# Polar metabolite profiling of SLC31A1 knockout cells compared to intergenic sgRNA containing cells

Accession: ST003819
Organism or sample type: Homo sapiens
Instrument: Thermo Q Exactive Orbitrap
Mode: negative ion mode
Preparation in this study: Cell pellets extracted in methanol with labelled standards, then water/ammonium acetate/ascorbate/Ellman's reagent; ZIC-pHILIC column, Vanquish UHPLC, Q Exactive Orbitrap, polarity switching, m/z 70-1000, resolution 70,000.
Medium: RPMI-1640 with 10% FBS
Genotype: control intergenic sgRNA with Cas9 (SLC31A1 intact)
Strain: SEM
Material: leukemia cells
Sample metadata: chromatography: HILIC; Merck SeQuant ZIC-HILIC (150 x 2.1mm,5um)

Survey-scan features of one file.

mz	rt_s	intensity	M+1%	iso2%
211.025	663	2.0e5	-	-
201.040	663	1.6e5	-	-
625.937	663	1.3e5	-	-
219.015	663	1.3e5	-	-
105.025	663	1.1e5	-	-
249.025	663	1.0e5	-	-
212.002	663	8.9e4	-	-
185.009	664	5.3e5	-	-
134.047	664	5.1e5	-	-
105.023	664	2.7e5	-	-
335.007	664	1.9e5	-	-
167.035	664	1.8e5	-	-
257.030	664	1.6e5	-	-
549.938	664	1.6e5	-	-
123.045	664	1.3e5	-	-
197.009	664	1.2e5	-	-
289.033	664	1.1e5	-	-
315.036	664	1.0e5	-	-
333.046	664	9.8e4	-	-
461.057	664	9.1e4	-	-
351.056	664	8.4e4	-	-
119.035	665	8.8e5	-	-
154.014	665	1.9e5	-	-
226.018	665	1.1e5	-	-
346.056	665	1.0e5	-	-
345.047	665	8.4e4	-	-
149.009	666	6.0e5	-	-
108.004	666	4.6e5	-	-
311.062	666	4.4e5	-	-
425.038	666	2.1e5	-	-
197.909	666	1.9e5	-	-
303.036	666	1.5e5	-	-
353.053	666	1.2e5	-	-
215.020	666	9.2e4	-	-
74.025	666	8.8e4	-	-
219.968	666	8.5e4	-	-
198.004	667	6.4e5	10	-
88.988	667	4.8e5	-	-
146.994	667	2.7e5	-	-
463.053	667	1.7e5	-	-
466.943	667	1.2e5	-	-
431.028	667	9.6e4	-	-
169.098	667	9.0e4	-	-
191.020	668	1.4e6	-	-
161.009	668	1.1e6	-	-
197.996	668	6.2e5	-	-
272.041	668	5.4e5	-	-
193.035	668	3.6e5	-	-
237.025	668	2.8e5	-	-
261.025	668	2.4e5	-	-
142.998	668	1.8e5	-	-
201.004	668	1.5e5	-	-
426.982	670	7.0e5	15	-
407.027	670	4.4e5	22	-
135.036	670	4.2e5	-	-
249.042	670	3.4e5	-	-
378.036	670	2.4e5	-	-
406.031	670	1.4e5	-	-
282.020	670	1.3e5	-	-
410.960	670	1.0e5	-	-
757.969	670	9.7e4	-	-
735.983	671	3.3e5	-	-
277.037	671	2.8e5	-	-
407.008	671	2.7e5	-	-
402.995	671	2.5e5	-	-
320.031	671	1.7e5	-	-
453.033	671	1.0e5	-	-
109.029	671	9.7e4	-	-
387.057	671	8.8e4	-	-
379.033	672	9.4e5	10	-
135.024	672	5.8e5	-	-
135.035	672	5.0e5	-	-
164.056	672	2.9e5	-	-
134.987	672	2.9e5	-	-
423.046	672	2.6e5	-	-
135.023	672	2.1e5	-	-
135.045	672	1.2e5	-	-
409.099	672	9.9e4	-	-
200.998	672	8.8e4	-	-
456.993	673	1.1e6	18	-
115.004	673	3.0e5	-	-
534.969	673	2.0e5	-	-
795.056	673	1.8e5	-	-
278.057	673	1.8e5	-	-
401.017	673	1.7e5	-	-
423.251	673	1.2e5	-	-
163.028	673	8.9e4	-	-
351.038	674	1.0e6	14	-
199.025	674	7.1e5	-	-
415.037	674	7.1e5	16	-
310.988	674	4.4e5	-	-
129.092	674	1.1e5	-	-
105.757	674	1.1e5	-	-
365.994	674	1.0e5	-	-
328.937	674	1.0e5	-	-
208.047	674	9.9e4	-	-
181.014	674	9.4e4	-	-
437.019	675	1.0e6	17	-
279.053	675	5.3e5	-	-
459.001	675	4.5e5	-	-
239.004	675	3.0e5	-	-
350.042	675	2.8e5	-	-
157.012	675	2.7e5	-	-
437.005	675	2.3e5	38	-
306.052	675	1.9e5	-	-
481.046	675	1.4e5	-	-
452.993	675	1.2e5	-	-
309.992	675	1.1e5	-	-
422.791	675	1.1e5	-	-
143.071	675	1.0e5	-	-
76.012	675	9.4e4	-	-
307.048	677	5.7e5	-	-
228.997	677	4.3e5	-	-
223.046	677	3.1e5	-	-
306.940	677	3.1e5	-	-
381.048	677	2.7e5	-	-
135.072	677	2.4e5	-	-
458.987	677	1.8e5	-	-
422.984	677	1.3e5	-	-
439.053	677	1.1e5	-	-
423.259	677	1.1e5	-	-
228.984	677	1.1e5	-	-
111.045	677	9.6e4	-	-
161.026	677	9.5e4	-	-
178.036	677	9.4e4	-	-
74.994	677	9.0e4	-	-
406.996	677	9.0e4	-	-
273.025	678	5.4e5	-	-
153.990	678	2.9e5	-	-
428.990	678	1.5e5	-	-
409.043	678	1.4e5	-	-
104.035	678	1.3e5	-	-
93.034	678	1.2e5	-	-
289.115	678	1.1e5	-	-
380.052	678	8.3e4	-	-
285.025	679	1.6e5	-	-
97.029	679	1.4e5	-	-
467.048	679	9.6e4	-	-
176.020	679	9.4e4	-	-
302.052	680	1.1e5	-	-
319.044	680	1.1e5	-	-
248.046	680	8.6e4	-	-
108.004	681	5.0e5	-	-
221.155	681	9.0e4	-	-
483.043	681	8.8e4	-	-
163.040	681	8.4e4	-	-
321.027	682	5.7e5	-	-
276.929	682	3.3e5	-	-
153.990	682	3.1e5	-	-
572.977	682	2.8e5	-	-
295.046	682	2.8e5	25	-
287.041	682	1.8e5	-	-
265.056	682	1.8e5	-	-
233.155	682	9.7e4	-	-
179.020	684	7.7e5	7	-
171.103	684	1.4e5	-	-
197.977	685	8.0e5	-	-
234.062	685	1.6e5	-	-
208.993	685	1.5e5	-	-
221.045	685	9.9e4	-	-
395.028	686	4.6e5	15	-
279.014	686	3.9e5	-	-
385.026	686	3.2e5	-	-
197.971	686	1.8e5	-	-
197.958	686	1.5e5	-	-
114.020	686	1.1e5	-	-
286.970	686	1.1e5	-	-
479.048	686	1.1e5	-	-
146.975	686	9.4e4	-	-
197.010	686	8.8e4	-	-
175.036	687	1.1e6	8	7
247.046	687	7.8e5	-	-
135.036	687	2.4e5	-	-
425.039	687	1.7e5	-	-
105.023	687	1.6e5	-	-
265.048	687	1.5e5	-	-
394.031	687	1.1e5	-	-
149.061	687	1.1e5	-	-
218.031	687	9.8e4	-	-
170.995	687	9.2e4	-	-
104.991	687	8.9e4	-	-
303.083	688	1.3e6	13	-
509.059	688	2.8e5	-	-
432.091	688	2.6e5	-	-
407.083	688	1.6e5	-	-
239.020	688	1.1e5	-	-
134.018	688	8.4e4	-	-
293.051	689	6.9e5	12	-
285.073	689	6.4e5	13	-
108.004	689	5.3e5	-	-
249.061	689	3.4e5	-	-
241.012	689	3.3e5	-	-
267.036	689	3.2e5	-	-
466.943	689	2.0e5	-	-
189.040	689	1.3e5	-	-
603.990	689	9.7e4	-	-
182.010	691	7.5e5	-	-
363.057	691	3.7e5	19	-
388.966	691	3.5e5	22	-
184.986	691	2.2e5	-	-
255.015	691	1.6e5	-	-
288.036	691	9.7e4	-	-
354.047	691	9.6e4	-	-
140.982	691	9.3e4	-	-
289.056	691	8.5e4	-	-
275.041	692	8.9e5	16	-
76.970	692	8.8e5	-	-
341.073	692	6.4e5	-	-
263.041	692	3.9e5	-	-
347.062	692	1.7e5	-	-
238.007	692	1.4e5	-	-
437.038	692	1.0e5	-	-
242.031	692	1.0e5	-	-
219.051	692	1.0e5	-	-
431.083	692	9.1e4	-	-
249.025	693	3.0e5	-	-
602.987	693	2.9e5	-	-
169.051	693	1.6e5	-	-
185.046	693	1.6e5	-	-
387.969	693	1.3e5	-	-
423.078	693	1.1e5	-	-
264.948	693	1.1e5	-	-
213.040	693	1.0e5	-	-
205.160	693	8.7e4	-	-
120.999	693	8.5e4	-	-
281.051	694	1.8e5	-	-
299.041	694	1.8e5	-	-
243.014	694	9.2e4	-	-
339.057	694	9.1e4	-	-
333.046	695	1.6e5	-	-
461.903	695	1.2e5	-	-
408.981	695	1.1e5	-	-
195.030	695	1.0e5	-	-
217.958	695	9.5e4	-	-
151.040	695	9.1e4	-	-
257.030	696	6.9e5	12	-
237.025	696	3.6e5	-	-
198.059	696	3.5e5	-	-
362.993	696	2.5e5	-	-
135.025	696	1.5e5	-	-
368.977	696	1.3e5	-	-
197.912	698	3.8e5	-	-
108.003	699	4.9e5	-	-
334.046	699	4.6e5	-	-
315.036	699	2.3e5	-	-
396.971	699	2.3e5	-	-
246.990	699	1.9e5	-	-
744.087	699	1.6e5	-	-
280.961	699	1.4e5	-	-
182.046	699	1.1e5	-	-
200.994	699	9.7e4	-	-
307.011	699	8.8e4	-	-
335.006	700	1.3e6	13	-
300.950	700	5.2e5	-	-
365.017	700	4.7e5	-	-
72.993	700	4.4e5	-	-
178.983	700	4.1e5	-	-
334.010	700	3.5e5	-	-
263.021	700	1.7e5	-	-
277.001	700	1.7e5	-	-
358.938	700	1.7e5	-	-
228.015	700	1.4e5	-	-
206.030	700	1.4e5	-	-
378.927	700	1.4e5	-	-
103.999	700	1.4e5	-	-
177.986	700	1.1e5	-	-
297.025	700	1.1e5	-	-
256.960	700	9.2e4	-	-
155.035	700	9.1e4	-	-
222.972	701	2.0e5	-	-
371.539	701	1.5e5	-	-
304.996	701	1.4e5	-	-
157.051	701	1.3e5	-	-
269.030	701	1.2e5	-	-
364.021	701	1.1e5	-	-
281.030	701	1.0e5	-	-
293.032	701	1.0e5	-	-
387.057	701	1.0e5	-	-
319.067	701	9.2e4	-	-
129.019	702	1.2e6	8	-
198.062	702	4.2e5	-	-
227.020	702	2.6e5	-	-
299.953	702	1.3e5	-	-
300.036	702	1.1e5	-	-
641.005	702	1.1e5	-	-
74.994	702	1.0e5	-	-
201.040	703	8.6e5	10	-
139.040	703	8.4e5	-	-
172.958	703	6.1e5	-	-
252.983	703	1.8e5	-	-
349.004	703	1.3e5	-	-
291.036	705	8.3e5	16	-
183.030	705	8.0e5	12	-
111.045	705	3.3e5	-	-
261.966	705	2.3e5	-	-
426.981	705	2.0e5	-	-
156.030	705	1.8e5	-	-
116.983	705	1.4e5	-	-
212.020	705	1.2e5	-	-
221.155	705	8.4e4	-	-
153.990	706	3.5e5	-	-
91.022	706	2.6e5	-	-
303.036	706	2.0e5	-	-
189.004	706	1.5e5	-	-
451.073	706	1.4e5	-	-
375.057	706	1.3e5	-	-
73.029	706	1.1e5	-	-
371.063	706	1.0e5	-	-
173.957	706	1.0e5	-	-
140.983	707	3.2e5	-	-
230.030	707	1.6e5	-	-
235.046	707	1.3e5	-	-
336.899	707	1.1e5	-	-
100.985	707	9.5e4	-	-
227.202	707	8.8e4	-	-
170.997	708	1.2e5	-	-
272.883	708	1.2e5	-	-
197.907	708	9.0e4	-	-
435.078	708	8.4e4	-	-
221.030	709	5.5e5	-	-
194.906	709	4.7e5	-	-
116.928	709	2.6e5	-	-
317.052	709	2.0e5	-	-
335.062	709	2.0e5	-	-
153.946	709	1.7e5	-	-
265.056	709	1.6e5	-	-
209.022	709	1.3e5	-	-
197.968	709	1.2e5	-	-
167.035	709	1.1e5	-	-
195.906	709	1.1e5	-	-
261.061	709	9.4e4	-	-
255.014	709	8.5e4	-	-
185.969	709	8.5e4	-	-
305.051	710	1.1e6	13	-
197.995	710	8.2e5	-	-
151.994	710	7.2e5	-	-
197.913	710	4.1e5	-	-
205.035	710	3.3e5	-	-
145.014	710	3.0e5	-	-
343.031	710	2.7e5	-	-
316.981	710	1.5e5	-	-
377.072	710	1.3e5	-	-
351.057	710	1.3e5	-	-
311.041	710	1.1e5	-	-
354.047	710	8.8e4	-	-
259.961	710	8.5e4	-	-
197.977	712	8.1e5	-	-
170.010	712	2.4e5	-	-
321.046	712	2.3e5	-	-
157.014	712	2.2e5	-	-
447.078	712	1.9e5	-	-
790.942	712	1.7e5	-	-
389.053	712	1.5e5	-	-
405.067	712	1.2e5	-	-
357.047	712	1.1e5	-	-
298.913	712	1.1e5	-	-
304.031	712	8.8e4	-	-
274.056	712	8.4e4	-	-
279.036	713	6.6e5	13	-
389.985	713	6.4e5	-	-
468.959	713	3.6e5	24	-
269.014	713	2.8e5	-	-
219.968	713	2.4e5	-	-
85.029	713	2.4e5	-	-
477.069	713	1.6e5	-	-
330.961	713	1.5e5	-	-
168.981	713	1.4e5	-	-
193.036	713	1.2e5	-	-
467.962	713	1.0e5	-	-
173.009	714	9.4e5	-	-
140.983	714	9.0e5	6	-
187.025	714	3.5e5	-	-
359.974	714	2.8e5	-	-
175.025	714	1.7e5	-	-
170.994	714	1.2e5	-	-
398.967	714	1.1e5	-	-
232.993	714	8.9e4	-	-
360.971	715	1.1e6	15	-
179.020	715	1.1e6	-	-
281.997	715	6.3e5	-	-
267.036	715	3.7e5	-	-
403.052	715	3.3e5	-	-
166.975	715	2.4e5	-	-
425.038	715	1.9e5	-	-
611.147	715	1.5e5	-	-
397.043	715	8.6e4	-	-
220.993	715	8.6e4	-	-
100.988	716	2.8e5	-	-
438.948	716	1.6e5	-	-
395.028	716	1.1e5	-	-
198.016	716	9.6e4	-	-
220.018	718	2.3e5	-	-
321.008	718	1.4e5	-	-
153.948	718	1.1e5	-	-
198.004	718	1.1e5	-	-
284.990	718	8.5e4	-	-
617.155	719	4.9e5	24	-
304.996	719	3.0e5	-	-
308.072	719	1.9e5	-	-
212.969	719	1.7e5	-	-
